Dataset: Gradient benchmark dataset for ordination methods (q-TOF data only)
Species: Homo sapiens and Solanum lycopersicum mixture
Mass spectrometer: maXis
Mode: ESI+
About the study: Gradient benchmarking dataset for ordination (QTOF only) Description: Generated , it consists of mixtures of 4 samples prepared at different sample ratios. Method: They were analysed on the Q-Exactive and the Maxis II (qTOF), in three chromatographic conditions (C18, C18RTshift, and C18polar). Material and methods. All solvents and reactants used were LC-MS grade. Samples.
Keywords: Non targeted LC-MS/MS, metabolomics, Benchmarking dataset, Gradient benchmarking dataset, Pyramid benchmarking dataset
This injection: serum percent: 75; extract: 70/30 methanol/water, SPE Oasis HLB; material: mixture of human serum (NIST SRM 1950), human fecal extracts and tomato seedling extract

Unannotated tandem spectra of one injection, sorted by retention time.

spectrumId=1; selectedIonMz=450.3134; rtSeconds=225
415.303 -> 28
414.300 -> 100
340.272 -> 24
339.268 -> 84
321.256 -> 38
215.177 -> 33
201.162 -> 48
175.147 -> 32
158.080 -> 35
147.116 -> 21

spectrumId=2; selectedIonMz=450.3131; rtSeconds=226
415.300 -> 24
414.300 -> 100
339.268 -> 81
321.256 -> 46
215.179 -> 49
201.164 -> 70
177.126 -> 27
175.147 -> 27
161.132 -> 25
158.081 -> 35

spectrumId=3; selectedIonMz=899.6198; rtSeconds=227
433.304 -> 7
432.302 -> 24
416.305 -> 10
415.305 -> 28
414.301 -> 100
414.253 -> 15
339.268 -> 15
277.139 -> 8
201.168 -> 12
161.127 -> 11

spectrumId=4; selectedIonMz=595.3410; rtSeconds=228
470.259 -> 6
345.184 -> 4
305.184 -> 2
304.175 -> 4
303.170 -> 13
181.105 -> 14
180.101 -> 100
124.072 -> 3

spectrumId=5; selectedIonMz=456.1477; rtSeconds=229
309.088 -> 22
291.084 -> 6
281.092 -> 30
264.086 -> 14
263.081 -> 100
253.113 -> 5
207.091 -> 6
147.108 -> 6
133.101 -> 5
105.066 -> 7

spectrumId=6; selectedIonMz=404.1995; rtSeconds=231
401.356 -> 6
297.131 -> 7
149.130 -> 6
129.056 -> 8
121.064 -> 45
119.049 -> 15
111.045 -> 8
105.069 -> 100
93.068 -> 10
85.028 -> 7

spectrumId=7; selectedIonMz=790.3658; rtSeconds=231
410.170 -> 16
409.161 -> 100
388.186 -> 12
387.181 -> 36
267.123 -> 8
147.065 -> 13
129.101 -> 11
121.063 -> 22
105.069 -> 51
84.080 -> 7

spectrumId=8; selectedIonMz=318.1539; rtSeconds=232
242.067 -> 28
241.053 -> 6
240.055 -> 8
224.056 -> 20
207.045 -> 6
181.105 -> 13
180.101 -> 100
167.078 -> 6
121.086 -> 6
120.081 -> 8

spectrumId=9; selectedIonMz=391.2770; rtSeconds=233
355.262 -> 34
327.267 -> 65
309.256 -> 27
215.179 -> 100
213.164 -> 25
201.164 -> 31
161.131 -> 20
159.115 -> 21
147.116 -> 25
133.100 -> 19

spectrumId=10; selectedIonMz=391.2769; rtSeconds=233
355.264 -> 29
327.268 -> 39
309.256 -> 29
215.179 -> 100
201.165 -> 27
159.117 -> 28
147.116 -> 35
145.100 -> 22
133.100 -> 20
107.085 -> 24

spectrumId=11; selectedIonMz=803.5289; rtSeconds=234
488.265 -> 8
414.270 -> 25
413.267 -> 100
409.163 -> 21
353.236 -> 20
240.131 -> 11
217.077 -> 9
167.082 -> 11
159.091 -> 13
129.101 -> 13

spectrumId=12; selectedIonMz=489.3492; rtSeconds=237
407.334 -> 34
219.172 -> 29
205.158 -> 100
201.163 -> 59
189.163 -> 50
187.149 -> 28
175.150 -> 30
163.110 -> 26
161.132 -> 30
159.115 -> 27

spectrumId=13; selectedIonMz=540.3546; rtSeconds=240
522.358 -> 6
339.291 -> 5
285.137 -> 3
185.075 -> 7
184.073 -> 100
184.042 -> 3
149.135 -> 3
124.999 -> 4
104.107 -> 11

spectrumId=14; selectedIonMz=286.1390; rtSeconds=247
202.058 -> 11
201.054 -> 100
173.059 -> 8
172.046 -> 4
171.044 -> 18
159.046 -> 7
143.048 -> 20
135.042 -> 26
116.054 -> 3
115.052 -> 21

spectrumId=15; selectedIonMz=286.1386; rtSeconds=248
286.143 -> 8
202.058 -> 12
201.054 -> 100
173.059 -> 8
172.047 -> 3
171.043 -> 21
159.043 -> 6
143.049 -> 25
135.043 -> 28
115.053 -> 22

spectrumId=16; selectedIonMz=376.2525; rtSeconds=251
303.188 -> 18
302.186 -> 100
293.187 -> 46
292.201 -> 90
275.174 -> 31
218.127 -> 31
209.127 -> 86
208.144 -> 14
161.131 -> 14
147.116 -> 18

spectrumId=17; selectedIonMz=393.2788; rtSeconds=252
377.264 -> 13
376.261 -> 100
358.249 -> 4
302.186 -> 18
293.188 -> 14
292.202 -> 11
275.177 -> 4
248.976 -> 4
210.125 -> 3
209.127 -> 9

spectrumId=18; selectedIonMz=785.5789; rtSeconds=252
358.283 -> 25
357.277 -> 100
339.263 -> 17
321.251 -> 7
261.183 -> 6
181.123 -> 5
175.149 -> 8
161.131 -> 6
149.135 -> 8
135.117 -> 7

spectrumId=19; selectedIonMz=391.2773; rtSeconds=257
355.262 -> 42
337.252 -> 21
310.261 -> 20
309.257 -> 100
215.179 -> 27
213.163 -> 24
201.163 -> 23
199.148 -> 32
149.131 -> 21
145.100 -> 62

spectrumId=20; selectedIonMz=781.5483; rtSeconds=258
392.294 -> 12
391.282 -> 12
374.280 -> 26
373.274 -> 83
356.262 -> 16
355.261 -> 100
337.252 -> 25
310.256 -> 15
309.257 -> 76
159.094 -> 12

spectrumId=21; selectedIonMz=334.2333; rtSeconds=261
249.155 -> 13
225.205 -> 15
177.064 -> 13
159.115 -> 16
157.064 -> 16
154.124 -> 13
147.082 -> 13
133.061 -> 21
123.042 -> 100
86.098 -> 41

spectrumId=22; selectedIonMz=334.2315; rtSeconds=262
334.236 -> 100
277.142 -> 3
249.150 -> 4
224.202 -> 9
154.118 -> 3
147.080 -> 3
124.046 -> 4
123.043 -> 37
112.074 -> 9
86.094 -> 19

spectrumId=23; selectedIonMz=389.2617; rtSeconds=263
353.248 -> 27
335.238 -> 23
326.255 -> 20
325.252 -> 86
307.243 -> 27
213.163 -> 38
199.147 -> 43
147.115 -> 100
145.100 -> 33
133.100 -> 22

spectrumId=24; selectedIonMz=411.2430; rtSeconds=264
350.305 -> 82
339.225 -> 57
318.277 -> 90
199.147 -> 69
197.129 -> 79
167.091 -> 79
166.096 -> 72
159.117 -> 100
155.096 -> 58
109.098 -> 75

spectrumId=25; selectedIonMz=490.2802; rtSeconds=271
432.223 -> 36
431.214 -> 100
387.189 -> 9
285.241 -> 42
240.098 -> 9
198.968 -> 6
184.071 -> 22
163.015 -> 6
146.980 -> 30
104.107 -> 52

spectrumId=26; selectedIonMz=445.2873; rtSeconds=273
428.292 -> 32
427.284 -> 100
409.272 -> 62
331.227 -> 29
283.167 -> 25
227.143 -> 34
185.131 -> 24
173.098 -> 25
165.126 -> 24
109.066 -> 23

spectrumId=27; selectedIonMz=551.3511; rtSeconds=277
427.284 -> 7
426.276 -> 10
301.190 -> 7
260.186 -> 7
259.181 -> 37
181.108 -> 9
180.101 -> 100
137.112 -> 4
136.110 -> 64
134.098 -> 5

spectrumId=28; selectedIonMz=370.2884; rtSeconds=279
370.294 -> 42
312.287 -> 8
311.216 -> 15
247.938 -> 13
209.183 -> 8
191.178 -> 7
145.095 -> 7
144.100 -> 36
112.078 -> 9
85.027 -> 100

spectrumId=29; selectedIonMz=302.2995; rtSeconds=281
284.296 -> 78
274.965 -> 35
258.271 -> 41
226.065 -> 40
184.121 -> 39
173.119 -> 35
171.082 -> 39
88.072 -> 100

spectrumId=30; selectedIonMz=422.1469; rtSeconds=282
344.175 -> 12
343.164 -> 5
342.161 -> 8
284.155 -> 27
271.141 -> 17
270.140 -> 100
257.133 -> 4
256.123 -> 10
242.109 -> 6
201.080 -> 6

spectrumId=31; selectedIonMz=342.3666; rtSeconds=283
294.270 -> 26
270.860 -> 22
253.080 -> 23
202.217 -> 49
186.222 -> 100
184.206 -> 32
133.099 -> 20

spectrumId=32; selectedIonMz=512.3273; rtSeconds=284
494.322 -> 3
329.268 -> 2
258.109 -> 4
185.073 -> 7
184.073 -> 100
124.996 -> 7
104.105 -> 26

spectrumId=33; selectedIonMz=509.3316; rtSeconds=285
449.260 -> 5
431.250 -> 4
413.230 -> 4
337.208 -> 3
185.074 -> 8
184.072 -> 100
181.084 -> 3
124.999 -> 9
104.104 -> 16
86.096 -> 3

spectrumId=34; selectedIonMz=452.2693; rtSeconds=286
357.276 -> 9
312.259 -> 29
311.258 -> 100
281.271 -> 9
280.261 -> 19
237.220 -> 12
184.073 -> 10
173.020 -> 10
155.009 -> 7
107.085 -> 11

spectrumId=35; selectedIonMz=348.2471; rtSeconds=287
348.250 -> 22
275.165 -> 22
255.213 -> 16
163.074 -> 19
159.111 -> 9
157.068 -> 10
149.057 -> 30
145.067 -> 10
124.045 -> 15
123.043 -> 100

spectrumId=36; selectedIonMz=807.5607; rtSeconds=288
434.296 -> 3
433.292 -> 11
417.288 -> 3
416.285 -> 26
415.282 -> 100
358.284 -> 2
357.279 -> 8

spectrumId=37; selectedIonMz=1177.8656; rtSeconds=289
786.596 -> 3
785.593 -> 6
376.292 -> 3
375.290 -> 13
359.285 -> 3
358.282 -> 25
357.278 -> 100
339.267 -> 6

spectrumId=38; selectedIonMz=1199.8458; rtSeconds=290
808.577 -> 4
807.573 -> 9
434.296 -> 3
433.292 -> 12
417.288 -> 3
416.286 -> 24
415.282 -> 100
413.265 -> 2

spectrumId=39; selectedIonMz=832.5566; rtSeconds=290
441.279 -> 11
440.277 -> 51
437.191 -> 5
422.269 -> 16
379.225 -> 8
300.261 -> 20
299.257 -> 100
268.263 -> 4
216.063 -> 5
155.012 -> 6

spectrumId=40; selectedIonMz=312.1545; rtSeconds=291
228.073 -> 8
227.070 -> 30
199.074 -> 24
197.059 -> 32
170.067 -> 11
169.064 -> 100
142.070 -> 8
141.069 -> 86
131.048 -> 14
103.052 -> 4

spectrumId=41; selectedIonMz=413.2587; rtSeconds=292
357.276 -> 61
355.259 -> 100
337.255 -> 79
241.198 -> 54
213.161 -> 43
209.079 -> 43
159.114 -> 72
145.100 -> 74
135.117 -> 68
91.055 -> 45

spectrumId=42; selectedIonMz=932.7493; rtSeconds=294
499.290 -> 8
495.322 -> 12
494.326 -> 28
484.217 -> 10
299.258 -> 7
209.088 -> 8
188.109 -> 11
187.108 -> 100
184.074 -> 12
129.102 -> 22

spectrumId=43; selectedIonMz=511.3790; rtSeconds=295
476.370 -> 14
475.366 -> 41
458.358 -> 9
339.269 -> 20
321.257 -> 15
229.157 -> 14
225.163 -> 10
162.112 -> 16
137.106 -> 100
109.103 -> 9

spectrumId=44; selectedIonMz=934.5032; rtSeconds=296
597.307 -> 50
485.222 -> 18
484.225 -> 83
456.225 -> 24
371.140 -> 98
274.084 -> 23
209.089 -> 23
187.107 -> 100
171.115 -> 27
129.103 -> 23

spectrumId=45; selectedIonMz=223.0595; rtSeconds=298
210.010 -> 25
209.012 -> 100
208.032 -> 18
207.030 -> 88
198.985 -> 23
192.999 -> 26
191.996 -> 28
191.000 -> 100
169.035 -> 47
132.955 -> 22

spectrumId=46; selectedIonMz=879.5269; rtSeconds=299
441.280 -> 10
440.277 -> 54
423.272 -> 8
422.264 -> 25
379.224 -> 11
300.261 -> 14
299.258 -> 100
268.263 -> 4
216.061 -> 12
155.009 -> 5

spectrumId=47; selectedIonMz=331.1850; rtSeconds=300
285.184 -> 41
267.174 -> 43
243.138 -> 21
229.118 -> 19
225.127 -> 43
215.106 -> 100
203.107 -> 22
197.095 -> 26
191.108 -> 22
173.058 -> 18

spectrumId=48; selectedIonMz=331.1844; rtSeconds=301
285.185 -> 40
267.174 -> 32
243.136 -> 21
229.120 -> 18
225.127 -> 33
217.120 -> 12
215.106 -> 100
197.096 -> 21
191.106 -> 23
173.058 -> 22

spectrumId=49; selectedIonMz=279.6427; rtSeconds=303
240.103 -> 14
216.975 -> 30
198.967 -> 18
190.962 -> 40
184.072 -> 100
172.950 -> 20
154.941 -> 15
124.999 -> 46
104.106 -> 22
86.094 -> 19

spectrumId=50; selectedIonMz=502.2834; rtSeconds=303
446.235 -> 25
445.232 -> 95
361.274 -> 100
299.257 -> 28
269.225 -> 23
203.182 -> 28
184.073 -> 19
146.982 -> 18
129.054 -> 28
95.084 -> 21

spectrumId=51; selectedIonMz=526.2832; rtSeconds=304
386.279 -> 24
385.274 -> 56
337.204 -> 12
186.077 -> 63
185.078 -> 40
184.072 -> 100
159.114 -> 12
131.080 -> 14
105.069 -> 26
104.103 -> 11

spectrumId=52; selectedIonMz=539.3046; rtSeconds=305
483.246 -> 55
473.200 -> 9
337.272 -> 100
337.205 -> 10
240.098 -> 23
184.072 -> 22
146.981 -> 94
123.116 -> 9
104.106 -> 17
86.095 -> 16

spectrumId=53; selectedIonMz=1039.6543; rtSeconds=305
543.329 -> 3
542.319 -> 10
521.341 -> 12
521.301 -> 4
520.339 -> 32
483.249 -> 4
198.087 -> 3
185.078 -> 4
184.073 -> 100
104.099 -> 9

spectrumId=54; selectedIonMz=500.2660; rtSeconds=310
474.195 -> 8
473.197 -> 22
458.234 -> 32
457.232 -> 100
439.222 -> 14
338.283 -> 17
337.273 -> 32
337.206 -> 8
195.003 -> 26
176.987 -> 9

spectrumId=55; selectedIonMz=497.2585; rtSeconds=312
495.374 -> 9
495.331 -> 15
473.202 -> 20
457.230 -> 43
337.271 -> 35
195.003 -> 9
185.080 -> 14
184.073 -> 100
179.070 -> 12
104.106 -> 12

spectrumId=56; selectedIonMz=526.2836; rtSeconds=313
481.232 -> 55
386.271 -> 19
385.274 -> 100
354.276 -> 23
195.001 -> 20
184.073 -> 20
145.101 -> 18
133.099 -> 17
131.084 -> 17
119.085 -> 17

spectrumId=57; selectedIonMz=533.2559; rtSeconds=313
520.342 -> 9
502.321 -> 10
497.201 -> 47
480.192 -> 15
479.188 -> 31
343.194 -> 10
228.977 -> 14
184.070 -> 100
161.130 -> 12
104.101 -> 14

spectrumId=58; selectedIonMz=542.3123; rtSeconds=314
542.320 -> 10
502.327 -> 4
485.254 -> 4
484.251 -> 25
483.248 -> 100
337.273 -> 16
184.073 -> 17
146.981 -> 20
104.106 -> 32
86.096 -> 4

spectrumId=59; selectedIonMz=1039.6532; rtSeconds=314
522.344 -> 4
521.342 -> 27
520.339 -> 100
502.329 -> 5
184.073 -> 20
104.106 -> 8

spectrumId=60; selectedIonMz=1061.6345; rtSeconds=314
544.334 -> 12
543.325 -> 27
542.321 -> 100
534.352 -> 4
521.341 -> 3
520.339 -> 15
484.251 -> 10
483.248 -> 39
184.073 -> 4
104.105 -> 32

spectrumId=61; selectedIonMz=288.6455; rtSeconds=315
274.014 -> 19
256.005 -> 80
232.950 -> 23
231.928 -> 21
214.939 -> 83
196.929 -> 20
188.924 -> 25
184.071 -> 100
124.998 -> 32
104.106 -> 21

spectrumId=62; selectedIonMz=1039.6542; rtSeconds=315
522.345 -> 4
521.342 -> 25
520.339 -> 100
502.328 -> 5
184.072 -> 21
104.106 -> 10

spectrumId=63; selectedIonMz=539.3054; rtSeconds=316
502.329 -> 11
484.250 -> 5
483.247 -> 100
473.196 -> 9
337.273 -> 19
337.203 -> 7
240.100 -> 5
184.073 -> 13
146.981 -> 18
104.105 -> 44

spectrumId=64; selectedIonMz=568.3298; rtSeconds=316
568.338 -> 7
550.331 -> 3
508.251 -> 4
507.248 -> 13
185.076 -> 5
184.072 -> 100
146.981 -> 2
124.998 -> 4
104.106 -> 17

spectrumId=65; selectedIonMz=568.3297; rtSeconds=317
568.338 -> 7
550.329 -> 3
508.251 -> 10
507.248 -> 32
185.077 -> 4
184.072 -> 100
146.981 -> 8
124.998 -> 4
104.105 -> 25
86.094 -> 3

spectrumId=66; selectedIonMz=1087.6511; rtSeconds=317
567.324 -> 7
566.320 -> 17
545.342 -> 29
544.339 -> 100
542.323 -> 17
520.338 -> 9
507.249 -> 10
483.244 -> 10
184.072 -> 40
104.106 -> 28

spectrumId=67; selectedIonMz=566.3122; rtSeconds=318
508.252 -> 22
507.249 -> 63
463.223 -> 4
361.273 -> 3
185.075 -> 4
184.072 -> 100
146.980 -> 18
124.997 -> 5
104.105 -> 44
86.095 -> 4

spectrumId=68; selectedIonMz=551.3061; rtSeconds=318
502.327 -> 28
497.200 -> 16
473.199 -> 21
343.196 -> 24
337.270 -> 15
337.202 -> 22
240.101 -> 24
216.977 -> 21
184.073 -> 72
104.105 -> 100

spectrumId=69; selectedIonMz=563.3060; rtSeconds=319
508.248 -> 10
507.247 -> 100
361.276 -> 8
343.199 -> 8
216.982 -> 8
184.074 -> 24
176.990 -> 7
146.978 -> 20
104.105 -> 59
86.093 -> 10

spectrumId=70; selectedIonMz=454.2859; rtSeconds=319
314.276 -> 22
313.273 -> 100
313.231 -> 7
282.280 -> 8
257.248 -> 13
239.237 -> 11
155.010 -> 43
109.100 -> 12
98.982 -> 10
95.085 -> 7

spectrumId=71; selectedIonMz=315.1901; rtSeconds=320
227.140 -> 12
213.128 -> 11
188.116 -> 8
187.112 -> 100
175.106 -> 7
171.083 -> 18
157.063 -> 21
148.084 -> 11
147.081 -> 8
143.085 -> 9

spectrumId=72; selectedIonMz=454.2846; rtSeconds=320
314.276 -> 22
313.273 -> 100
282.278 -> 7
257.246 -> 12
239.237 -> 5
155.010 -> 9
123.116 -> 3
109.100 -> 7
98.982 -> 3
95.084 -> 3

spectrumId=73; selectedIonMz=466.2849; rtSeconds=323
337.198 -> 5
326.274 -> 18
325.272 -> 100
294.279 -> 18
275.153 -> 11
205.120 -> 5
155.009 -> 7
151.074 -> 10
95.085 -> 8
85.027 -> 6

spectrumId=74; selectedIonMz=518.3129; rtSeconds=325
518.320 -> 10
460.251 -> 9
459.247 -> 31
314.277 -> 14
313.272 -> 68
240.099 -> 4
184.072 -> 100
146.981 -> 48
124.997 -> 6
104.105 -> 17

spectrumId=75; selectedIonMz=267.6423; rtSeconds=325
216.980 -> 48
198.966 -> 21
190.963 -> 76
185.074 -> 15
184.071 -> 100
181.022 -> 25
172.954 -> 33
136.929 -> 33
124.999 -> 62
104.104 -> 18

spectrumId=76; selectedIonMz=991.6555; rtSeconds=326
518.320 -> 3
497.342 -> 10
496.338 -> 40
185.076 -> 6
184.072 -> 100

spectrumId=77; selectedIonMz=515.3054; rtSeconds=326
459.247 -> 36
364.021 -> 4
314.273 -> 6
313.273 -> 100
257.249 -> 9
240.100 -> 20
216.978 -> 6
184.072 -> 9
146.981 -> 63
104.105 -> 15

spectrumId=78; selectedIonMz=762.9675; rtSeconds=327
658.277 -> 16
518.324 -> 69
515.816 -> 17
515.306 -> 22
459.247 -> 51
313.275 -> 50
240.098 -> 40
184.072 -> 100
146.980 -> 33
104.107 -> 49

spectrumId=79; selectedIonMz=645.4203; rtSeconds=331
645.429 -> 45
622.026 -> 6
466.376 -> 18
465.370 -> 35
465.313 -> 4
238.106 -> 5
204.059 -> 12
203.052 -> 100
203.024 -> 9
184.078 -> 8

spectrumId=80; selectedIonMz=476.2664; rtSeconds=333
476.271 -> 9
434.231 -> 21
433.230 -> 100
415.221 -> 16
314.273 -> 11
313.272 -> 62
308.944 -> 8
195.001 -> 21
165.091 -> 46
120.965 -> 9

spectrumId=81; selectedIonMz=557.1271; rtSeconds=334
540.008 -> 36
467.207 -> 56
450.199 -> 35
449.195 -> 100
431.185 -> 19
228.976 -> 41
190.964 -> 48
172.953 -> 31
154.939 -> 22
136.931 -> 24

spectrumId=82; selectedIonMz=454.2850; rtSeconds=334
315.279 -> 2
314.276 -> 21
313.273 -> 100
283.282 -> 4
282.279 -> 19
239.236 -> 3
155.009 -> 5
109.099 -> 2
98.983 -> 2

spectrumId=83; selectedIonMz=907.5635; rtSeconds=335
455.294 -> 14
454.292 -> 68
437.287 -> 4
436.281 -> 18
393.239 -> 11
314.276 -> 21
313.273 -> 100
282.279 -> 8
216.062 -> 6
198.054 -> 4

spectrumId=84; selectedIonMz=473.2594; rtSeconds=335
449.196 -> 34
433.233 -> 100
415.217 -> 19
412.321 -> 29
394.310 -> 17
313.272 -> 65
308.944 -> 20
255.211 -> 40
195.004 -> 18
165.091 -> 25

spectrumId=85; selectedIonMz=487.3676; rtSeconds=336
365.147 -> 15
314.295 -> 19
313.275 -> 74
275.150 -> 100
257.144 -> 14
239.134 -> 21
209.079 -> 15
165.090 -> 23
149.093 -> 21
89.055 -> 15

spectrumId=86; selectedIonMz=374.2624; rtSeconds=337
374.267 -> 19
301.180 -> 8
189.088 -> 6
163.077 -> 14
149.060 -> 11
137.059 -> 5
133.065 -> 5
131.043 -> 5
124.043 -> 9
123.042 -> 100

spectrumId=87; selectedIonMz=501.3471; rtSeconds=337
501.354 -> 48
499.348 -> 8
498.340 -> 8
363.288 -> 16
337.268 -> 12
186.078 -> 36
185.075 -> 50
184.072 -> 100
124.995 -> 6
104.105 -> 18

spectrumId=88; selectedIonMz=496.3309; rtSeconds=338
478.328 -> 4
313.273 -> 5
258.109 -> 3
185.076 -> 6
184.072 -> 100
124.998 -> 6
104.105 -> 17
86.095 -> 2

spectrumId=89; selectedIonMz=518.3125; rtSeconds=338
478.329 -> 5
460.251 -> 23
459.247 -> 100
415.219 -> 3
314.276 -> 5
313.273 -> 24
216.978 -> 3
184.073 -> 5
146.980 -> 18
104.105 -> 30

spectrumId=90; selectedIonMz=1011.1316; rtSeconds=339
763.480 -> 3
762.979 -> 3
519.325 -> 19
518.320 -> 100
515.315 -> 4
510.353 -> 6
496.339 -> 4
460.251 -> 6
459.247 -> 36
104.105 -> 41

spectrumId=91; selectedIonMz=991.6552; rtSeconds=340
498.345 -> 4
497.342 -> 28
496.339 -> 100
478.328 -> 6
184.072 -> 25
104.105 -> 11

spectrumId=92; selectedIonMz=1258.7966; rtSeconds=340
1013.654 -> 25
1011.651 -> 16
1011.151 -> 34
1010.648 -> 30
762.981 -> 16
519.326 -> 19
518.321 -> 68
510.354 -> 22
459.248 -> 16
104.105 -> 100

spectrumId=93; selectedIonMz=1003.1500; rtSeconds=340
991.670 -> 7
519.325 -> 21
518.321 -> 66
497.342 -> 26
496.339 -> 100
478.327 -> 7
460.249 -> 8
459.247 -> 20
184.072 -> 30
104.105 -> 31

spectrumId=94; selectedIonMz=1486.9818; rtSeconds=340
993.680 -> 6
992.673 -> 21
991.671 -> 40
510.356 -> 3
498.347 -> 5
497.342 -> 26
496.339 -> 100
478.327 -> 5
184.073 -> 9
104.106 -> 8

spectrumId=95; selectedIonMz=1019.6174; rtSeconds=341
653.357 -> 6
520.327 -> 6
519.327 -> 8
518.320 -> 12
497.341 -> 30
496.338 -> 100
478.326 -> 10
460.250 -> 6
184.072 -> 50
104.105 -> 46

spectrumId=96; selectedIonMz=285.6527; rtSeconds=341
228.978 -> 26
216.977 -> 56
198.965 -> 21
190.961 -> 42
184.073 -> 100
162.946 -> 15
154.940 -> 22
149.011 -> 30
112.988 -> 20
104.106 -> 55

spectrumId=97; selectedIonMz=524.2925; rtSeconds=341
512.239 -> 6
496.337 -> 11
494.230 -> 11
479.332 -> 10
478.328 -> 28
282.006 -> 5
214.942 -> 6
185.076 -> 6
184.073 -> 100
104.106 -> 19

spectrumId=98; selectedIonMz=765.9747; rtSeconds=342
519.326 -> 13
518.321 -> 44
515.307 -> 6
496.341 -> 19
478.329 -> 17
460.251 -> 17
459.247 -> 73
313.275 -> 14
184.074 -> 21
104.105 -> 100

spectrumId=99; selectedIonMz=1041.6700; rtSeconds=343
568.333 -> 6
547.357 -> 34
546.356 -> 80
518.322 -> 15
497.343 -> 22
496.339 -> 100
478.327 -> 6
459.249 -> 7
184.073 -> 55
104.106 -> 35

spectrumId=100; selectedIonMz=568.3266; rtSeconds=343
511.278 -> 3
510.269 -> 32
509.263 -> 100
509.191 -> 3
465.235 -> 4
363.292 -> 12
184.073 -> 60
146.980 -> 22
124.995 -> 3
104.105 -> 40
